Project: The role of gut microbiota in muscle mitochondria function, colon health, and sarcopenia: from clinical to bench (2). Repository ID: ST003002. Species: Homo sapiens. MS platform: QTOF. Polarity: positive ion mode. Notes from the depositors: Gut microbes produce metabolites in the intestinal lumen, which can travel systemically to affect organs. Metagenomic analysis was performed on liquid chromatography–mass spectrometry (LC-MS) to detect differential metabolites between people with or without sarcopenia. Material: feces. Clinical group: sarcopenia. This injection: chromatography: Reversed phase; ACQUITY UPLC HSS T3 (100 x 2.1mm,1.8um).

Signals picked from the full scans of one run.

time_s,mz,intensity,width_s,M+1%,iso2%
263,729.4,2.2e3,4,39,-
263,729.9,1.4e3,4,-,-
263,339.2,7.8e2,5,-,-
263,359.2,6.4e2,2,-,-
263,707.9,5.1e2,4,-,-
263,245.1,3.8e2,4,-,-
263,485.3,3.1e2,3,-,-
263,575.2,8.1e2,3,-,-
263,337.2,7.0e2,2,-,-
263,55.1,3.5e2,4,-,-
264,262.2,7.5e2,3,-,-
264,94.0,4.0e2,11,-,-
264,175.0,2.6e2,3,-,-
264,448.3,9.4e2,2,-,-
264,500.0,6.1e2,4,-,-
264,501.6,4.2e2,2,-,-
265,751.4,2.2e3,3,36,-
265,498.3,5.7e2,3,-,-
265,1048.6,4.6e2,2,-,-
265,609.3,4.0e2,3,-,-
265,536.3,3.8e2,6,-,-
265,751.9,1.5e3,4,19,-
265,533.3,1.2e3,2,-,-
265,535.8,7.8e2,3,-,-
265,500.3,6.8e2,3,-,-
265,533.8,6.1e2,2,-,-
266,549.2,6.9e2,3,-,-
266,456.2,1.3e3,3,-,-
266,649.3,4.5e2,4,-,-
267,773.9,1.5e3,4,-,-
267,361.2,1.2e3,3,-,-
267,182.1,1.2e3,3,-,-
267,514.6,9.7e2,4,-,-
267,660.3,8.6e2,4,-,-
267,513.0,8.5e2,4,-,-
267,515.0,7.3e2,6,-,-
267,516.3,7.3e2,3,-,-
267,1012.1,3.0e2,5,-,-
267,773.4,1.9e3,4,41,-
267,513.3,5.7e2,4,-,-
267,516.6,5.2e2,3,-,-
268,555.3,9.5e2,2,-,-
268,529.3,9.0e2,5,-,-
268,555.9,4.4e2,2,-,-
268,987.6,3.4e2,3,-,-
268,355.2,4.6e2,2,-,-
268,558.3,3.3e2,2,-,-
269,259.1,2.2e3,3,-,-
269,177.1,1.5e3,3,-,-
269,527.7,9.5e2,5,-,-
269,473.3,5.0e2,2,-,-
269,1010.1,3.7e2,3,-,-
269,793.4,2.4e3,4,23,-
269,795.4,1.8e3,4,43,-
269,461.2,1.4e3,4,-,-
269,795.9,1.2e3,4,-,-
269,529.3,1.2e3,3,-,-
269,210.1,9.7e2,5,-,-
269,236.1,4.6e2,2,-,-
269,530.0,4.2e2,3,-,-
269,1034.1,4.0e2,4,-,-
269,1056.6,3.6e2,5,-,-
269,1034.6,3.6e2,4,-,-
270,529.6,8.0e2,4,-,-
270,528.0,7.3e2,4,-,-
270,528.2,4.0e2,3,-,-
270,694.1,2.7e2,3,-,-
270,488.1,5.4e2,3,-,-
270,263.0,4.6e2,26,-,-
270,1054.1,3.8e2,4,-,-
270,695.7,3.0e2,3,-,-
271,561.2,1.7e3,2,-,-
271,577.4,1.0e3,3,-,-
271,579.8,8.4e2,2,-,-
271,544.7,5.9e2,4,-,-
271,725.1,5.7e2,8,-,-
271,577.9,5.1e2,2,-,-
271,580.3,4.5e2,2,-,-
271,694.4,3.5e2,5,-,-
271,815.0,2.2e3,4,60,-
271,815.5,2.1e3,4,26,-
271,544.0,1.2e3,4,-,-
271,817.4,1.2e3,4,45,-
271,542.3,1.1e3,4,-,-
271,544.3,1.0e3,5,-,-
271,817.9,9.8e2,5,-,-
271,545.6,7.5e2,4,-,-
271,543.0,5.0e2,3,-,-
271,546.0,4.6e2,7,-,-
271,1056.1,3.6e2,6,-,-
271,708.4,3.2e2,5,-,-
272,542.7,9.3e2,4,-,-
272,710.4,4.4e2,7,-,-
272,741.1,3.8e2,5,-,-
272,708.8,3.7e2,5,-,-
272,723.4,3.6e2,6,-,-
272,723.1,3.6e2,4,-,-
272,710.7,3.6e2,3,-,-
272,725.4,3.5e2,5,-,-
272,470.1,3.3e2,3,-,-
